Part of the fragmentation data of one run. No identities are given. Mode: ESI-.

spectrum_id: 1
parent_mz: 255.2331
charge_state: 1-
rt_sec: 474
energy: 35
peak_list:
  - [52.987, 15]
  - [65.022, 15]
  - [82.879, 18]
  - [115.855, 16]
  - [143.885, 15]
  - [227.895, 28]
  - [255.233, 999]

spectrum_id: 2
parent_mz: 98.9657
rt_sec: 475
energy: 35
peak_list:
  - [56.432, 857]
  - [58.383, 999]
  - [58.770, 802]
  - [90.832, 934]

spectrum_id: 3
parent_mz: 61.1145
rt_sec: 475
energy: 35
peak_list:
  - [60.992, 999]

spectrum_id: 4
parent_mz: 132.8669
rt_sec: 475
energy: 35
peak_list:
  - [65.013, 14]
  - [91.029, 10]
  - [92.024, 8]
  - [122.886, 8]
  - [132.867, 999]

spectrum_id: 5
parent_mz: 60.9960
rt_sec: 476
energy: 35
peak_list:
  - [60.992, 999]

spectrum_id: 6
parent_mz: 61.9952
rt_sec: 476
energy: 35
peak_list:
  - [60.992, 10]
  - [61.987, 999]
  - [61.995, 710]

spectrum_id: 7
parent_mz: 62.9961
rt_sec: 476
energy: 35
peak_list:
  - [62.996, 999]

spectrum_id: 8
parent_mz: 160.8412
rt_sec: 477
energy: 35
peak_list:
  - [75.923, 13]
  - [80.100, 11]
  - [80.915, 26]
  - [99.044, 27]
  - [134.035, 13]
  - [143.034, 54]
  - [160.841, 999]

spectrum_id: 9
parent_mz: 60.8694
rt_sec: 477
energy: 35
peak_list:
  - [60.992, 999]

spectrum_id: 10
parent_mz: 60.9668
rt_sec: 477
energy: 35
peak_list:
  - [60.992, 999]

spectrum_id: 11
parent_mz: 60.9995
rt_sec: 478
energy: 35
peak_list:
  - [60.992, 999]

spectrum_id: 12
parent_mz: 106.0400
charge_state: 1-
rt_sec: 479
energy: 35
peak_list:
  - [64.018, 114]
  - [65.013, 181]
  - [68.050, 18]
  - [101.089, 17]
  - [106.040, 999]

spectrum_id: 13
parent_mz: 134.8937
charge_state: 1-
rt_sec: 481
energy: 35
peak_list:
  - [99.925, 21]
  - [134.894, 999]

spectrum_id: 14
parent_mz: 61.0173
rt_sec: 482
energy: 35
peak_list:
  - [60.992, 999]

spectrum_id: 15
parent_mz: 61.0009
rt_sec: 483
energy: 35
peak_list:
  - [60.992, 999]

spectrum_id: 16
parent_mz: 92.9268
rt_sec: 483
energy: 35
peak_list:
  - [65.013, 32]
  - [65.038, 37]
  - [65.885, 29]
  - [69.052, 30]
  - [73.010, 61]
  - [74.079, 33]
  - [74.989, 75]
  - [76.986, 51]
  - [92.927, 999]

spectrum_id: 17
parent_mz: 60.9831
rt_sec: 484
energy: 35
peak_list:
  - [60.992, 999]

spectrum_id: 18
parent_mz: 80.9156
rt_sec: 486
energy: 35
peak_list:
  - [80.916, 999]
  - [80.964, 71]

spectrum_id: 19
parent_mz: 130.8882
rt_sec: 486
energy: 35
peak_list:
  - [110.092, 11]
  - [130.888, 999]

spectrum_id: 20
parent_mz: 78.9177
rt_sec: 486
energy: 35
peak_list:
  - [78.918, 999]
  - [78.966, 9]

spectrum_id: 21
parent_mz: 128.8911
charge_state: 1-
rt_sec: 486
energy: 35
peak_list:
  - [59.013, 17]
  - [79.926, 12]
  - [82.900, 13]
  - [96.091, 14]
  - [128.891, 999]

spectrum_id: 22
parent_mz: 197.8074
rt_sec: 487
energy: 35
peak_list:
  - [160.841, 352]
  - [162.838, 999]
  - [197.807, 422]

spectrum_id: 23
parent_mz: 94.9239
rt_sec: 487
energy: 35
peak_list:
  - [76.969, 999]
  - [94.924, 45]

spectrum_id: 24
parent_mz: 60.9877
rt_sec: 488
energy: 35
peak_list:
  - [60.992, 999]

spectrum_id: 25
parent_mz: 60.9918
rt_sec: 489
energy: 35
peak_list:
  - [60.992, 999]
  - [61.017, 5]

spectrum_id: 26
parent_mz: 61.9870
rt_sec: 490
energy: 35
peak_list:
  - [60.992, 9]
  - [61.961, 5]
  - [61.987, 999]
  - [61.995, 608]

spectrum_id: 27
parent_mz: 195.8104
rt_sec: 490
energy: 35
peak_list:
  - [160.841, 999]
  - [195.810, 285]

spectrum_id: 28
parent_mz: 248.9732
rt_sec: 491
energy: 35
peak_list:
  - [219.159, 8]
  - [248.973, 999]

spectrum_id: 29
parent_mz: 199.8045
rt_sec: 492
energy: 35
peak_list:
  - [162.838, 999]
  - [164.835, 970]
  - [199.804, 519]

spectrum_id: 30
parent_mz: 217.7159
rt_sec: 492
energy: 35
peak_list:
  - [50.324, 687]
  - [51.026, 689]
  - [60.668, 691]
  - [60.708, 649]
  - [69.498, 720]
  - [79.433, 751]
  - [81.381, 808]
  - [98.912, 706]
  - [103.248, 742]
  - [105.753, 999]
  - [112.542, 843]
  - [118.529, 866]
  - [130.427, 798]
  - [140.296, 699]
  - [153.317, 720]
  - [156.826, 778]

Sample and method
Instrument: Thermo Scientific Q Exactive
Sample: run type: pooled QC; has internal standards: FALSE; dilution factor: 1; ms instrument: QE HF Orbitrap; Pooled; material: Suspended Marine Particulate Matter
Project: Glycine betaine uptake and metabolism in marine microbial communities
